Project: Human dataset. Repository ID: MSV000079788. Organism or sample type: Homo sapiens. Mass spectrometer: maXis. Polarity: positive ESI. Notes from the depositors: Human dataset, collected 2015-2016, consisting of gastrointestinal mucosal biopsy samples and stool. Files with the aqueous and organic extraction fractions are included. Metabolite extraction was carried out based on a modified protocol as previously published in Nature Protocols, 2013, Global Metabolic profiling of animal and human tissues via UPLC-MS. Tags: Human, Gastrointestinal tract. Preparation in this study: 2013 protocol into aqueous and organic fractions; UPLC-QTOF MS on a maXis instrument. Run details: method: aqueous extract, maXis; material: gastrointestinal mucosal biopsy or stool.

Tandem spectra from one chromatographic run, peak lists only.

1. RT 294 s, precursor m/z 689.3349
#M/Z	norm. int.
102.052	16
104.049	17
110.068	32
120.078	28
129.099	100
130.064	25
136.074	22
141.098	16
155.115	19
159.088	20
173.122	20
197.127	14
199.103	32
201.119	37
212.098	20
213.083	15
214.108	20
226.145	19
238.111	16
244.129	20
283.139	17
397.191	23

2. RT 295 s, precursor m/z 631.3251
#M/Z	norm. int.
110.069	46
118.083	17
120.078	16
129.099	76
130.063	21
136.072	16
141.099	19
159.088	86
164.113	19
166.057	40
183.108	23
186.122	33
209.136	28
214.114	22
220.104	34
229.114	23
237.130	100
238.133	21
251.143	21
350.211	50
380.185	17
451.258	23

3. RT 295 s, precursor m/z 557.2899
#M/Z	norm. int.
110.070	55
120.079	100
129.100	93
132.098	24
133.084	36
144.073	27
155.114	17
171.109	23
177.111	24
183.145	20
199.175	31
201.118	18
209.098	44
223.151	21
227.169	29
228.164	21
233.144	20
235.105	19
251.143	20
322.180	21
379.198	18
469.307	22

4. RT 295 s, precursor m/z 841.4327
#M/Z	norm. int.
110.069	43
120.077	44
127.084	28
129.099	100
136.074	31
155.079	42
159.087	39
166.057	40
197.123	31
201.117	73
214.114	37
220.105	48
229.113	73
237.129	73
245.071	31
251.144	29
258.140	34
311.163	28
493.768	38
697.353	26
731.347	35
803.403	27

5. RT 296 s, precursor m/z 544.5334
#M/Z	norm. int.
103.053	17
110.069	52
120.079	100
129.099	66
136.075	23
141.063	12
141.101	15
143.114	14
155.113	18
171.107	25
183.144	18
185.161	12
201.119	13
209.098	19
221.127	12
229.150	15
237.117	12
270.176	12
271.205	14
328.228	12
343.154	12
469.305	30

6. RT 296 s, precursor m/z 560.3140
#M/Z	norm. int.
102.062	36
110.066	39
111.069	11
120.074	58
124.075	17
129.096	32
131.064	10
132.096	10
133.080	100
136.070	17
144.069	10
146.087	13
155.092	15
159.085	15
171.104	17
177.103	44
185.086	10
199.093	12
199.169	12
201.115	14
209.091	14
228.161	11

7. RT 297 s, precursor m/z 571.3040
#M/Z	norm. int.
102.062	14
110.066	13
120.076	26
124.075	11
129.097	34
133.080	100
136.067	18
141.062	9
144.070	34
146.086	13
155.090	19
155.112	11
159.083	9
166.082	24
173.119	9
177.104	44
188.092	17
199.111	10
212.092	11
213.078	9
221.128	21
391.173	9

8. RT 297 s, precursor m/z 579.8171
#M/Z	norm. int.
102.064	30
110.067	39
120.076	39
124.075	19
127.045	23
129.097	64
131.059	19
133.079	100
144.070	64
166.081	56
177.103	91
187.100	23
200.127	19
201.111	33
210.104	25
213.080	30
217.072	22
221.128	27
226.143	47
256.154	21
265.153	20
441.169	19

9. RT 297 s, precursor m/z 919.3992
#M/Z	norm. int.
110.065	22
129.096	45
136.069	40
155.072	21
167.074	23
186.081	23
187.063	40
201.113	24
211.131	23
212.094	87
229.110	31
258.096	63
283.127	71
284.112	26
351.192	22
371.178	38
397.188	47
414.217	100
415.215	23
472.223	27
545.251	32
647.783	24

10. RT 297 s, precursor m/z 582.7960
#M/Z	norm. int.
110.066	19
115.083	13
120.074	13
129.096	26
133.081	15
136.067	16
144.069	19
155.073	11
155.109	12
166.083	15
177.104	9
187.097	10
197.120	16
213.075	9
215.090	13
215.129	17
218.138	10
226.142	12
284.111	11
329.144	10
557.317	9
582.797	100

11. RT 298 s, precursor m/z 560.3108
#M/Z	norm. int.
102.064	49
110.066	75
120.076	54
129.095	72
133.080	100
136.067	47
137.087	24
156.069	30
172.062	36
177.104	26
178.125	28
186.113	29
187.096	37
189.081	25
197.114	29
200.137	26
201.075	27
209.093	27
213.078	25
213.148	36
233.133	27
352.143	25

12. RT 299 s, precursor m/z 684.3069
#M/Z	norm. int.
110.066	54
120.077	93
129.096	52
146.110	100
155.072	31
171.103	59
185.083	31
201.114	44
209.092	94
212.092	71
213.077	32
217.073	34
217.144	62
227.094	33
234.114	29
238.106	36
283.124	33
423.176	36
441.158	39
476.678	32
538.200	66
669.236	89

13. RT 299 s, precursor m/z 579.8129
#M/Z	norm. int.
102.063	26
110.065	15
120.077	12
124.075	15
129.097	23
130.099	8
133.079	100
136.066	8
144.074	7
146.089	9
155.089	22
177.102	39
183.104	9
188.097	11
199.103	9
201.115	20
209.094	10
212.093	8
226.142	12
233.155	10
244.083	8
339.188	9

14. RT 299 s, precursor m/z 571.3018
#M/Z	norm. int.
110.066	25
120.075	27
129.097	10
133.077	7
136.068	32
166.054	11
174.083	7
192.091	12
193.085	8
201.114	8
207.112	16
233.145	7
235.106	32
237.111	100
238.114	13
257.127	13
265.107	17
285.120	13
364.159	11
382.169	16
400.141	21
497.188	18

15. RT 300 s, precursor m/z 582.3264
#M/Z	norm. int.
101.065	7
102.063	40
110.066	9
111.068	15
120.076	13
124.075	36
129.096	33
133.080	100
146.086	20
147.105	8
155.071	12
155.092	29
159.093	8
175.089	16
177.105	43
183.103	7
209.096	8
215.091	11
221.125	9
226.143	7
233.157	7
237.115	9

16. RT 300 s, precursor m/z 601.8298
#M/Z	norm. int.
110.066	20
120.074	22
124.075	17
129.097	29
133.080	100
134.082	27
136.067	12
144.071	83
159.085	12
166.084	39
173.120	19
177.103	97
187.065	11
188.095	25
199.110	12
201.115	19
209.088	13
210.104	17
217.125	12
221.128	28
226.111	13
235.106	10

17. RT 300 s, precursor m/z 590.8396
#M/Z	norm. int.
102.063	26
110.066	20
120.074	13
124.074	15
129.097	24
131.064	17
133.079	100
136.070	23
144.070	42
146.088	17
155.092	30
166.082	16
175.088	13
175.110	12
177.104	99
183.142	25
199.119	11
201.113	15
221.128	25
226.143	15
243.124	12
375.189	12

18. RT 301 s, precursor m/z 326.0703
#M/Z	norm. int.
170.075	5
189.075	4
196.058	4
208.050	7
209.055	15
210.054	4
222.064	5
223.067	13
244.022	15
246.018	7
249.071	16
250.076	9
258.033	10
260.034	4
285.045	16
287.045	5
290.095	17
291.104	100
292.106	18
309.044	8
311.045	5
326.070	81

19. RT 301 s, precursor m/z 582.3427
#M/Z	norm. int.
102.064	34
110.069	19
120.078	25
124.076	22
127.084	26
129.100	100
133.083	37
136.073	26
147.113	17
155.090	16
167.081	15
173.122	20
177.108	25
181.094	16
183.110	17
185.086	17
199.108	27
201.084	18
201.119	14
213.083	23
217.136	16
345.183	14

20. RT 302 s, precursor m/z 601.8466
#M/Z	norm. int.
102.064	26
110.070	21
120.078	18
124.077	16
129.101	36
133.084	100
136.072	18
144.075	18
146.092	15
155.096	35
159.089	21
166.060	9
177.108	46
185.086	15
187.068	11
188.100	9
200.135	11
201.118	11
217.130	9
221.134	20
226.117	11
251.143	10

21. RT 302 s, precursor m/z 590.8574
#M/Z	norm. int.
101.071	46
102.053	33
110.071	44
120.078	97
127.084	35
129.100	100
130.085	34
133.086	82
136.073	40
144.076	49
159.091	40
167.080	40
173.088	42
177.109	96
185.092	32
187.105	58
201.121	37
203.135	50
226.151	48
227.103	32
237.130	47
243.113	32

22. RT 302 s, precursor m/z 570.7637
#M/Z	norm. int.
101.069	21
110.069	24
120.060	25
120.079	78
121.082	23
127.085	23
129.100	64
133.085	25
136.074	55
156.076	23
159.087	22
173.126	22
183.143	22
184.070	22
192.097	31
193.094	21
201.117	26
235.114	46
237.118	100
265.115	29
400.155	42
497.201	24

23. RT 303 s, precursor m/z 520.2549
#M/Z	norm. int.
101.073	6
110.073	35
120.083	28
136.077	62
137.081	6
162.105	5
166.063	18
174.092	10
192.104	20
193.101	10
207.125	16
212.120	6
235.121	49
236.125	6
237.127	100
238.130	14
257.143	23
265.122	11
285.138	23
364.180	7
382.191	17
400.166	7

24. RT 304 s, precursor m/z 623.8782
#M/Z	norm. int.
133.088	5
393.975	3
413.983	3
477.995	5
540.013	14
558.023	5
622.038	100

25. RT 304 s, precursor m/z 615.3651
#M/Z	norm. int.
102.069	25
110.072	21
120.083	35
129.106	47
131.071	13
133.088	100
136.077	15
144.079	51
146.096	15
155.100	21
166.091	50
177.114	75
178.117	20
187.108	12
188.106	29
199.127	14
201.127	21
213.086	23
215.140	15
221.140	24
229.123	13
331.181	16

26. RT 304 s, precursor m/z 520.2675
#M/Z	norm. int.
107.053	9
110.075	41
120.086	31
129.106	8
136.080	55
162.108	8
166.067	17
174.099	11
192.107	23
193.108	10
207.132	16
217.102	7
219.120	9
235.127	54
236.129	8
237.132	100
238.134	17
257.148	22
265.128	9
285.144	31
364.191	7
382.199	13

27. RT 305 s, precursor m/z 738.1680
#M/Z	norm. int.
102.058	40
110.076	30
120.084	27
129.107	66
132.106	47
159.096	46
166.067	45
185.099	25
185.171	32
186.129	32
187.077	55
201.131	24
203.146	57
209.147	37
214.128	32
220.117	45
237.143	100
244.102	48
315.143	24
350.229	72
380.200	22
451.281	27

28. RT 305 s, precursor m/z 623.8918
#M/Z	norm. int.
133.091	4
476.010	3
478.006	6
540.026	13
558.038	4
622.052	100

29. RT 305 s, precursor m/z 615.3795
#M/Z	norm. int.
102.059	34
106.056	30
110.076	53
120.085	93
129.107	100
130.107	46
133.091	98
144.082	71
157.104	37
173.141	52
177.119	72
185.171	93
186.128	31
187.115	50
197.137	36
201.132	42
213.167	38
221.147	34
226.125	36
256.134	32
269.136	32
323.224	33

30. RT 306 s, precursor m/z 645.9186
#M/Z	norm. int.
110.078	14
120.088	13
122.070	7
124.087	16
129.110	13
133.093	100
134.096	9
136.083	9
144.085	64
155.107	7
166.099	39
175.107	7
177.122	61
185.105	8
188.113	23
201.133	8
210.130	14
213.098	8
221.151	23
237.135	8
265.181	11
419.248	8

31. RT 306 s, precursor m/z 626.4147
#M/Z	norm. int.
102.073	42
120.088	12
124.087	25
129.111	13
131.078	8
133.092	100
134.100	7
136.082	7
146.101	23
155.105	21
159.103	7
166.098	7
169.146	8
177.122	46
201.134	11
226.169	9
240.149	7
479.020	10
541.040	12
622.065	7
623.066	83
624.070	36

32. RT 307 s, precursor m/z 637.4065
#M/Z	norm. int.
102.073	13
115.092	9
120.088	12
124.087	20
129.109	13
131.078	10
133.093	100
134.096	12
136.085	13
144.085	53
146.102	9
155.109	14
159.100	17
166.099	37
177.122	79
178.124	10
188.111	16
201.136	10
213.098	8
221.152	22
237.150	8
347.188	9

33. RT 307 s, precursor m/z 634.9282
#M/Z	norm. int.
102.073	12
110.078	12
111.079	9
124.086	11
129.110	19
131.077	11
133.093	100
134.095	9
144.085	27
146.104	11
155.107	35
166.098	9
177.122	79
219.137	10
221.152	14
222.157	9
226.167	9
232.142	8
243.148	10
265.176	11
287.152	9
331.191	9

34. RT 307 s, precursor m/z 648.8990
#M/Z	norm. int.
110.077	7
120.088	6
129.110	15
131.077	5
133.094	28
136.083	9
138.073	5
144.085	19
155.092	5
166.098	9
167.103	4
175.125	4
177.122	12
183.158	5
188.113	5
201.135	4
213.100	9
221.149	5
232.141	4
237.136	10
285.165	4
648.899	100

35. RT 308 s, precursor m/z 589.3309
#M/Z	norm. int.
129.108	3
343.182	100
344.185	26
464.238	6
465.245	4
466.252	5
467.258	3
589.328	11

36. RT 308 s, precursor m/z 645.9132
#M/Z	norm. int.
102.072	28
110.077	15
120.087	16
124.086	19
129.108	24
133.092	100
134.096	8
136.082	7
144.083	26
146.099	16
155.104	23
159.106	11
166.098	16
167.108	8
168.117	7
173.136	8
175.108	18
177.121	66
187.113	7
188.113	13
201.132	9
221.146	23

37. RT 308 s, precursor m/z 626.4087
#M/Z	norm. int.
102.073	14
110.075	7
120.087	11
124.087	7
129.108	25
133.092	18
136.081	18
144.084	8
146.099	12
155.124	6
159.119	7
166.101	7
177.122	8
185.172	8
187.119	7
201.095	7
201.132	9
238.130	10
541.034	8
559.052	11
623.062	100
624.067	39

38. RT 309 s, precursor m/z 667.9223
#M/Z	norm. int.
102.071	10
110.076	7
120.085	15
129.107	10
133.091	100
136.082	11
144.083	54
155.105	12
159.103	9
166.097	44
177.119	72
178.123	11
188.110	26
199.103	7
210.123	9
217.145	7
221.146	24
237.127	7
265.174	11
309.203	7
525.309	7
622.050	35

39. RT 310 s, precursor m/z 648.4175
#M/Z	norm. int.
102.072	53
110.075	15
111.079	9
113.067	7
120.086	9
124.086	40
129.107	29
131.077	10
133.091	100
134.094	18
144.085	11
146.101	26
155.105	20
166.092	8
175.103	10
177.119	53
187.117	7
199.135	11
207.134	7
221.148	9
227.110	7
323.167	7

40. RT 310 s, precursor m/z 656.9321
#M/Z	norm. int.
102.071	30
110.076	15
120.085	16
124.085	16
129.107	21
133.091	91
136.081	12
143.124	10
144.083	42
146.098	12
155.102	18
166.096	11
171.119	10
173.135	10
177.119	100
187.114	13
188.111	10
199.130	12
201.130	14
213.096	10
221.146	17
287.153	11

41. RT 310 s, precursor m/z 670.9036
#M/Z	norm. int.
110.075	9
120.085	8
124.084	6
129.107	17
133.091	29
144.082	21
159.098	8
166.097	24
177.119	24
188.111	4
199.189	5
201.130	6
213.092	5
216.106	5
217.093	4
221.146	6
237.135	5
265.173	5
283.176	4
667.393	8
667.894	7
670.902	100

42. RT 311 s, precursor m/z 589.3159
#M/Z	norm. int.
343.174	100
344.176	21
345.180	3
464.229	3
465.234	4
466.243	5
467.251	4
589.316	16

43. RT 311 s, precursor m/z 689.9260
#M/Z	norm. int.
102.069	18
120.082	11
124.084	6
129.106	14
133.090	100
134.093	11
144.080	53
155.103	10
166.094	44
175.100	8
177.116	76
178.121	7
188.108	27
199.102	9
199.129	7
210.120	16
221.144	37
232.135	12
235.115	8
265.171	8
309.196	7
391.200	6

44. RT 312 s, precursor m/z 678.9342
#M/Z	norm. int.
102.069	19
110.073	7
117.091	8
124.083	13
129.105	9
131.072	7
133.090	100
134.093	7
136.081	7
144.081	30
146.096	7
155.103	21
166.093	21
175.101	7
177.116	61
178.118	10
188.108	12
199.129	8
210.120	7
221.144	27
265.171	10
309.195	7

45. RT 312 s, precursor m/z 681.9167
#M/Z	norm. int.
102.070	10
110.074	10
120.083	11
124.084	9
129.105	12
131.072	7
133.089	100
134.092	10
144.080	42
155.101	10
159.095	8
166.094	26
175.102	6
177.116	57
178.119	8
188.108	22
197.131	6
199.127	6
210.121	6
221.143	20
265.169	8
283.186	6

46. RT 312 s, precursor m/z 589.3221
#M/Z	norm. int.
343.178	100
344.181	21
466.250	6
467.254	6
589.322	11

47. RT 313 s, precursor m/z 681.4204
#M/Z	norm. int.
102.070	10
110.076	16
120.085	19
124.084	18
129.107	51
131.075	13
133.090	100
134.093	12
136.080	25
144.083	42
146.098	13
155.103	20
159.097	17
166.095	52
177.119	71
178.120	14
188.109	21
199.128	13
221.146	48
226.164	15
229.121	13
525.298	12

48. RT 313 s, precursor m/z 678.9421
#M/Z	norm. int.
102.070	26
120.084	36
124.085	16
129.107	32
131.076	10
133.091	100
134.094	12
136.080	22
144.081	27
146.101	12
155.104	13
159.122	10
166.097	28
177.118	72
188.108	17
197.135	12
199.128	11
201.132	12
221.146	26
226.163	17
237.129	15
316.173	10

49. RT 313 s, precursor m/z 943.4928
#M/Z	norm. int.
120.085	17
129.106	12
199.116	21
201.132	11
251.130	11
279.125	42
300.165	14
318.177	100
319.180	22
330.191	25
348.149	15
348.203	11
381.174	10
392.214	17
461.236	27
465.248	31
479.247	18
495.223	19
608.312	31
609.309	13
626.323	25
943.494	25

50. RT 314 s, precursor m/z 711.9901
#M/Z	norm. int.
104.063	17
110.081	17
120.092	27
129.115	100
133.099	56
136.088	37
144.090	31
149.088	29
166.106	25
177.128	57
186.142	27
187.161	48
188.121	21
197.147	18
201.142	17
215.160	31
221.159	23
240.156	22
260.131	60
300.148	17
373.222	25
661.469	23

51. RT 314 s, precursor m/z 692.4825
#M/Z	norm. int.
102.077	35
110.082	19
120.091	24
124.093	30
129.115	44
131.081	13
133.099	100
136.088	23
144.089	9
146.109	21
155.114	23
166.105	7
177.128	55
186.140	12
213.104	8
219.144	8
221.159	10
248.137	7
248.183	11
266.149	12
365.227	8
446.304	12

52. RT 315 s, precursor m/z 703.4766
#M/Z	norm. int.
102.066	24
104.063	27
110.082	20
120.092	30
129.114	100
133.098	95
136.089	43
144.089	33
149.087	38
166.106	25
177.129	83
186.142	23
187.161	51
197.147	22
221.158	24
240.157	19
260.131	68
300.146	23
373.224	23
604.440	18
668.970	19
669.476	18

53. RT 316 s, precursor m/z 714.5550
#M/Z	norm. int.
102.066	18
104.065	23
110.083	21
120.094	17
129.117	100
136.090	44
149.090	28
157.115	14
186.143	23
187.164	45
197.150	16
201.145	16
203.088	15
215.162	29
240.160	17
243.106	16
244.118	15
260.135	63
300.151	17
373.229	21
661.479	18
661.980	13

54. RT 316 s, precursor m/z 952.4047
#M/Z	norm. int.
104.064	19
129.117	53
149.090	26
187.164	45
201.145	18
215.162	37
229.144	14
243.105	17
243.160	23
260.134	100
261.137	14
300.150	22
344.218	20
373.230	48
401.211	17
520.318	14
661.474	16
726.006	22
726.507	22
727.009	14
790.060	17
790.571	15

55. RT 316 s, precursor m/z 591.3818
#M/Z	norm. int.
343.203	100
344.207	30
345.209	4
466.284	8
467.289	7
591.378	14

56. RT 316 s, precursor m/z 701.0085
#M/Z	norm. int.
104.064	33
110.084	35
120.094	22
129.116	100
133.100	56
136.090	39
144.091	21
149.089	20
171.095	16
177.129	43
185.184	16
186.144	18
187.165	36
195.131	16
201.145	20
213.112	16
215.161	27
221.163	16
243.159	18
260.135	36
300.150	17
373.229	20

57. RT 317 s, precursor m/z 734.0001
#M/Z	norm. int.
102.075	5
110.082	6
117.101	9
120.091	7
129.114	11
131.083	6
133.097	100
134.100	11
136.088	8
144.089	55
155.113	7
166.104	24
175.113	5
177.127	66
178.130	9
186.138	5
188.120	21
201.139	6
210.134	12
221.158	22
232.151	5
265.187	5

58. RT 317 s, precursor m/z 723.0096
#M/Z	norm. int.
102.077	17
110.081	8
120.090	11
124.090	10
129.114	30
133.098	100
134.101	12
136.087	17
144.088	34
146.108	7
155.113	21
166.105	20
175.110	9
177.127	76
178.132	9
186.141	7
187.162	10
188.118	9
199.142	10
200.156	7
221.158	21
265.189	8

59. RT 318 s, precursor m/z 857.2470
#M/Z	norm. int.
104.062	29
129.114	89
136.088	26
149.088	36
186.139	20
187.160	47
201.142	25
215.158	33
243.100	17
243.156	18
260.129	100
300.145	29
373.220	42
383.189	25
401.201	20
661.465	24
661.968	17
725.992	39
726.490	26
790.046	24
790.543	23
854.080	22

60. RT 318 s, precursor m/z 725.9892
#M/Z	norm. int.
110.083	11
120.091	29
129.114	53
131.081	12
133.098	100
134.101	13
136.087	33
144.090	39
146.103	14
155.114	13
159.104	14
166.102	17
175.113	11
177.129	73
187.161	12
188.119	30
216.115	12
221.157	26
244.186	13
254.167	12
260.129	13
347.199	12

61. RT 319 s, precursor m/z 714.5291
#M/Z	norm. int.
102.063	16
104.062	15
110.081	16
120.090	33
129.112	100
136.086	30
149.086	12
159.104	12
186.138	15
187.158	21
201.139	14
203.082	8
209.108	9
215.156	13
233.182	8
240.117	8
240.154	11
244.111	8
260.126	27
300.142	11
358.182	10
373.217	9

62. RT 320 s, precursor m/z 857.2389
#M/Z	norm. int.
104.061	20
120.091	29
129.112	100
136.085	22
149.087	25
157.109	20
186.138	23
187.159	58
201.139	22
215.156	38
229.136	25
243.152	18
260.127	97
300.140	29
373.219	27
401.199	18
661.459	21
725.986	22
726.490	22
790.039	31
854.073	18
854.580	18

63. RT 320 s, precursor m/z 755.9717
#M/Z	norm. int.
102.072	9
110.075	12
120.085	11
124.085	9
129.105	21
131.073	8
133.090	100
134.094	11
136.079	23
144.081	53
146.096	9
155.104	15
166.093	31
175.102	6
177.118	49
188.107	20
210.121	14
217.083	6
221.146	17
232.138	14
276.162	9
309.199	7
